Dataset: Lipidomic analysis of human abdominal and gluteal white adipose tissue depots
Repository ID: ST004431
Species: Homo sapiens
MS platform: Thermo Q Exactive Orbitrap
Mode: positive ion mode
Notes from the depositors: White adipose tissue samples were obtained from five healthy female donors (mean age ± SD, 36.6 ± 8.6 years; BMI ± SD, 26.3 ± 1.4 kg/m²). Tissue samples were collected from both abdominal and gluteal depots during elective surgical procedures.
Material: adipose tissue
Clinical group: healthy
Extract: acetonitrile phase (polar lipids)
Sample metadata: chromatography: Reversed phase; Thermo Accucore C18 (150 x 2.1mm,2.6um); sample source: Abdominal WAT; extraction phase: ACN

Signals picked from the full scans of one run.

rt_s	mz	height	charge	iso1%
2016	571.7876	2.1e4	-	-
2016	255.1234	2.1e4	-	-
2016	318.1919	2.1e4	-	-
2019	279.0331	2.5e4	-	-
2019	354.8860	2.1e4	-	-
2019	508.7988	2.1e4	-	-
2021	454.2928	2.5e4	-	-
2021	652.5816	2.1e4	-	-
2021	372.3111	2.0e4	-	-
2021	540.9099	2.0e4	-	-
2021	279.1963	2.0e4	-	-
2021	610.5422	2.0e4	-	-
2024	459.8481	2.8e4	-	-
2024	684.7539	2.2e4	-	-
2024	359.9535	1.7e4	-	-
2027	370.9158	2.7e4	-	-
2027	440.8110	2.3e4	-	-
2027	496.8236	2.2e4	-	-
2030	347.8997	2.8e4	-	-
2030	292.9866	2.6e4	-	-
2030	388.2703	2.0e4	-	-
2032	318.2283	2.1e4	-	-
2032	286.2021	1.8e4	-	-
2035	445.9612	2.2e4	-	-
2035	303.9396	2.2e4	-	-
2035	696.4404	2.1e4	-	-
2038	433.8981	2.6e4	-	-
2038	504.8190	2.2e4	-	-
2038	280.2128	1.8e4	-	-
2038	376.2340	1.7e4	-	-
2041	637.5719	3.4e4	-	-
2041	325.9177	2.1e4	-	-
2041	298.2022	2.0e4	-	-
2041	472.3646	1.9e4	-	-
2041	368.2647	1.7e4	-	-
2043	637.7384	2.9e4	-	-
2043	674.7888	2.3e4	-	-
2043	288.8618	1.8e4	-	-
2046	678.7982	2.9e4	-	-
2046	470.8226	2.4e4	-	-
2046	360.2388	2.2e4	-	-
2046	610.5421	2.1e4	-	-
2046	419.8836	2.0e4	-	-
2049	618.3508	2.3e4	-	-
2052	542.8234	2.4e4	-	-
2052	639.7743	2.0e4	-	-
2057	633.8179	2.2e4	-	-
2060	402.2859	1.7e4	-	-
2065	472.3645	2.1e4	-	-
2065	866.7818	1.9e4	-	-
2068	372.3115	1.8e4	-	-
2070	271.1171	1.9e4	-	-
2073	385.8740	1.8e4	-	-
2076	336.1294	2.4e4	-	-
2076	696.7871	1.6e4	-	-
2078	570.8303	2.0e4	-	-
2081	404.2655	2.0e4	-	-
2081	261.1326	1.9e4	-	-
2084	256.2642	2.2e4	-	-
